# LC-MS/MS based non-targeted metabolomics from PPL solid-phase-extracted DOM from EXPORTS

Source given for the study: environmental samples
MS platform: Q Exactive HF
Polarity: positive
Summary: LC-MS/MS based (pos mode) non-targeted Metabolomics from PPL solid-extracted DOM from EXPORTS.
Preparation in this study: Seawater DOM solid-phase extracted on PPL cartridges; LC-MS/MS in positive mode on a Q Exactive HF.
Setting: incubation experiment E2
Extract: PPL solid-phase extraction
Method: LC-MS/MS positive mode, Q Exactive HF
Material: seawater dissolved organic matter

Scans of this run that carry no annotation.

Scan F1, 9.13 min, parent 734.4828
420.383	7
345.674	7
185.159	44
183.162	46
147.185	9
74.097	100
51.908	5

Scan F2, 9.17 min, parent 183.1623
168.093	6
159.969	11
155.975	5
155.085	3
154.990	5
141.983	4
141.958	6
137.002	3
131.974	19
118.968	15
113.964	42
105.034	31
97.969	4
95.086	4
90.948	6
81.070	4
74.097	100
72.938	12
71.050	3
67.055	3
57.071	11
56.943	6

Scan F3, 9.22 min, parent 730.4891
318.086	2
303.344	3
303.309	4
292.227	5
188.972	3
185.160	16
183.163	81
147.186	15
132.975	2
95.103	2
74.097	100
57.071	2

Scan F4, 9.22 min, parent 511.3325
511.333	100
293.165	3
292.157	21
264.163	9
249.139	6
223.117	1
219.175	20
203.143	5
79.997	1
75.100	2
74.097	10

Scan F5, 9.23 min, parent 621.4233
223.106	2
185.159	10
183.162	50
147.185	9
74.097	100
68.057	2

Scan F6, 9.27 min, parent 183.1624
168.093	6
159.969	11
155.975	4
154.990	4
141.983	6
141.958	5
137.002	5
131.974	20
118.992	5
118.968	15
113.964	45
105.034	19
102.949	3
97.969	4
95.086	5
90.948	5
81.070	3
74.097	100
72.938	12
71.086	3
57.071	15
56.943	6

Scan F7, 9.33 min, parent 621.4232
218.058	12
185.159	12
183.162	46
147.186	7
74.097	100
73.063	3

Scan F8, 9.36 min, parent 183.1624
168.093	3
159.969	9
155.975	5
155.086	5
141.984	5
141.959	4
137.002	5
131.974	18
118.992	5
118.968	14
113.964	44
105.034	13
97.969	4
95.086	5
90.948	5
74.097	100
72.938	12
71.086	3
60.037	3
59.931	2
57.071	10
56.943	3

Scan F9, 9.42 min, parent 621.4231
621.414	3
502.533	2
303.332	4
218.061	11
218.036	5
185.159	13
183.162	48
147.185	11
74.097	100

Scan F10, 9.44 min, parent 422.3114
303.340	7
217.569	10
217.543	25
74.097	100
57.071	11
56.843	5

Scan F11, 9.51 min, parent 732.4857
376.134	5
303.317	5
279.066	4
185.160	32
183.162	67
179.917	4
148.024	4
147.186	13
139.154	4
82.934	5
74.097	100

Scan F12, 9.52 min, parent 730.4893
671.647	3
333.947	3
292.232	5
236.009	3
185.159	21
183.162	90
147.186	11
106.055	3
80.948	3
74.097	100
57.071	3

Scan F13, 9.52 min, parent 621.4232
303.345	5
218.055	18
185.159	18
184.830	4
183.163	56
147.185	9
127.986	4
90.878	4
74.097	100

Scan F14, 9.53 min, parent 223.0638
223.065	100
204.165	35
195.116	43
181.101	43
135.116	33
123.080	76
121.101	49
109.102	53
95.086	76
93.071	36
91.058	43
83.086	57
81.070	47
69.070	79
56.033	30

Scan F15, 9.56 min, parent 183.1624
177.956	4
168.094	5
159.969	6
155.974	6
141.983	6
141.959	5
137.002	8
132.959	3
131.974	14
118.992	6
118.968	22
117.991	3
113.964	36
105.034	9
97.970	5
95.086	4
90.948	3
81.071	4
74.097	100
72.938	6
69.070	3
57.071	11

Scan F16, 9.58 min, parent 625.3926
625.392	100
514.012	4
379.214	5
331.212	4
323.071	4
309.880	4
185.159	6
183.162	6
74.097	36

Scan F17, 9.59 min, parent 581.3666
581.366	100
524.529	5
465.830	5
385.971	5
220.201	16
74.097	18

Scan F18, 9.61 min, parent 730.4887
460.915	3
312.312	2
292.230	4
290.245	2
221.064	7
185.159	11
183.162	78
147.185	9
74.097	100

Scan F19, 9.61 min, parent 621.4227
621.415	14
439.210	3
427.865	3
303.305	3
247.807	3
218.184	5
218.160	6
185.159	12
183.162	53
147.186	8
74.097	100
60.945	2

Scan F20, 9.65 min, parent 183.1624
159.969	4
155.975	6
155.085	4
154.991	2
141.983	6
141.959	3
138.000	3
137.002	7
136.001	3
131.974	11
118.992	7
118.968	17
117.991	4
113.964	21
105.034	8
95.086	3
90.948	3
81.071	3
74.097	100
72.938	5
57.071	9
56.943	3

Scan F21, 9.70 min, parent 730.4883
701.953	3
490.353	3
303.331	4
292.229	5
220.116	4
185.160	19
183.162	85
147.185	13
135.901	3
74.097	100

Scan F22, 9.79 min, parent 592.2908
540.362	3
462.231	3
359.317	3
348.850	3
303.317	4
217.955	14
139.041	3
88.125	2
74.097	100
57.071	10
52.936	2

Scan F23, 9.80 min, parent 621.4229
382.388	3
303.327	3
275.232	3
218.251	12
185.159	12
183.162	54
147.186	10
74.097	100

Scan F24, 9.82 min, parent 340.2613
261.040	3
221.761	8
155.046	4
152.167	3
98.985	42
85.098	4
74.097	100
57.071	13

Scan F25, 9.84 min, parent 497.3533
497.350	10
454.296	18
310.325	5
291.185	100
291.151	9
261.025	5
219.175	9
183.897	5
105.980	4
74.097	25

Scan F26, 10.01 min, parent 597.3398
597.347	100
539.343	14
537.340	36
396.888	3
128.135	3
80.949	4
55.984	3
55.981	3

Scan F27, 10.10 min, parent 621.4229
443.825	3
401.206	4
386.071	4
350.709	4
324.223	4
303.329	7
216.978	25
185.160	14
183.163	38
147.186	11
78.967	3
74.097	100

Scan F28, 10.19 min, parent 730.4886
403.286	3
334.861	2
332.161	3
303.341	5
303.307	3
292.227	3
185.160	15
183.162	74
147.186	11
93.022	2
74.097	100
70.971	2

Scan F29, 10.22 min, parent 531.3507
531.349	100
296.249	4
220.212	12
74.097	12
59.038	5

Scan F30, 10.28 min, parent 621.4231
619.797	2
586.800	2
303.337	3
303.300	2
216.938	14
185.159	10
183.162	48
183.142	3
147.186	7
74.097	100

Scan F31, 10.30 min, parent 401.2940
401.289	5
343.132	24
341.205	4
303.351	3
303.315	5
223.208	3
183.162	11
157.078	2
147.186	5
105.965	3
92.895	3
80.949	8
74.097	100
57.071	5

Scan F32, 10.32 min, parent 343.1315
343.132	100
303.352	7
303.315	13
221.198	7
195.194	6
154.042	5
149.071	6
77.941	5
57.071	5

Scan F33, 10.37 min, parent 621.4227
223.799	3
185.159	12
183.162	46
147.186	6
74.097	100
57.071	2

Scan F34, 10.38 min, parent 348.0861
348.086	100
303.316	8
252.146	6
233.973	5
123.082	6
119.129	5
89.103	5
80.948	10
73.018	5
66.954	5

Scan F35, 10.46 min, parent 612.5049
453.767	3
303.334	3
301.240	2
292.794	2
227.764	2
74.097	100
57.071	11

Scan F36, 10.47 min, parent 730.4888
650.445	2
403.290	3
303.334	3
294.225	3
292.227	4
217.045	12
185.160	15
183.162	79
147.186	15
74.097	100

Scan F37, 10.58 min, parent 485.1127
485.113	100
439.312	4
303.325	5
217.835	19
203.793	4
74.097	9
55.065	4

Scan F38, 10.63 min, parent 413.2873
413.281	100
303.327	11
217.901	34
173.078	14
80.024	6
77.891	6
74.097	15

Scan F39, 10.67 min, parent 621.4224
303.334	2
218.868	6
185.159	13
183.162	50
147.186	8
74.097	100

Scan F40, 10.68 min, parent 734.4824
717.273	4
708.855	3
461.029	3
303.330	5
294.223	4
185.159	36
183.162	33
162.128	3
147.185	12
80.948	3
74.097	100
65.891	3

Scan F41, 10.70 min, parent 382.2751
382.276	100
224.348	7
89.593	6
80.948	15
74.097	19
55.094	6
50.111	5

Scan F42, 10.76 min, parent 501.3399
218.893	31
80.948	10
74.097	100

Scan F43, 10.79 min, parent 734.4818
514.618	2
296.221	2
294.226	3
185.160	48
184.165	3
183.162	51
147.186	11
74.097	100

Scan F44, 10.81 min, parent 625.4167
185.159	35
183.162	24
177.230	2
171.014	5
155.019	2
147.185	8
117.036	3
75.100	3
74.097	100

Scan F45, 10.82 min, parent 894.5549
892.464	2
405.293	4
403.292	18
401.293	10
303.341	3
294.227	4
292.229	7
220.065	4
220.042	4
185.159	28
184.166	3
183.162	100
147.186	17
74.097	84

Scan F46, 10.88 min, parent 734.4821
405.289	2
294.226	5
292.228	2
185.159	44
184.165	3
183.162	47
147.186	14
75.100	3
74.097	100

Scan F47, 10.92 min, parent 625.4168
303.324	3
217.165	8
185.159	34
183.162	23
171.014	3
147.186	8
75.100	3
74.097	100

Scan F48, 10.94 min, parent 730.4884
403.290	2
401.293	2
294.226	3
292.228	5
217.126	2
185.159	17
183.162	91
147.186	14
74.097	100

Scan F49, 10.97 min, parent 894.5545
405.290	3
403.291	22
401.294	17
303.313	2
294.225	6
292.229	6
185.159	33
183.162	100
147.185	17
74.097	91

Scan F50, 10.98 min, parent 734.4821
405.287	2
294.225	5
185.159	51
184.166	3
183.162	55
147.186	14
74.097	100
57.071	2

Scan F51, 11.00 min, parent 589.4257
589.428	17
217.805	12
74.097	100
57.070	3

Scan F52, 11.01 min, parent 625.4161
220.042	2
186.163	2
185.159	38
183.162	29
171.014	3
147.186	9
75.100	3
74.097	100

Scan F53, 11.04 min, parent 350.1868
191.776	2
132.055	62
96.079	17
74.097	100
57.071	4

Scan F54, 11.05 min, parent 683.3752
608.745	5
576.470	5
417.744	5
354.181	5
352.184	8
245.114	7
243.118	20
241.120	9
223.772	5
207.140	9
205.144	12
185.159	17
183.162	15
147.186	5
138.966	4
134.052	80
132.055	80
96.079	10
74.097	100
57.070	4

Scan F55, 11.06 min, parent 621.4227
185.159	15
183.162	57
147.186	11
74.097	100

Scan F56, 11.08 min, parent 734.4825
294.226	3
185.159	52
184.166	4
183.162	52
147.186	13
75.100	3
74.097	100

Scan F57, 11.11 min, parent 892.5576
474.565	2
404.029	2
403.293	12
401.294	23
303.320	5
294.226	3
292.227	8
216.992	10
216.965	6
185.159	14
183.190	3
183.162	100
183.135	3
173.850	3
147.186	14
74.097	86

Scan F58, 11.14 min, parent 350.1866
303.311	4
219.855	11
132.055	65
96.079	18
86.006	4
74.097	100

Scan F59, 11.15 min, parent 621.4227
185.159	11
183.162	53
147.186	10
74.097	100

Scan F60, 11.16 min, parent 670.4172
517.444	2
517.372	100
517.283	4
422.989	3
320.364	3
232.958	2
218.002	8
183.162	4
134.052	4
132.055	14
92.916	2
89.060	3
74.097	51
57.071	5
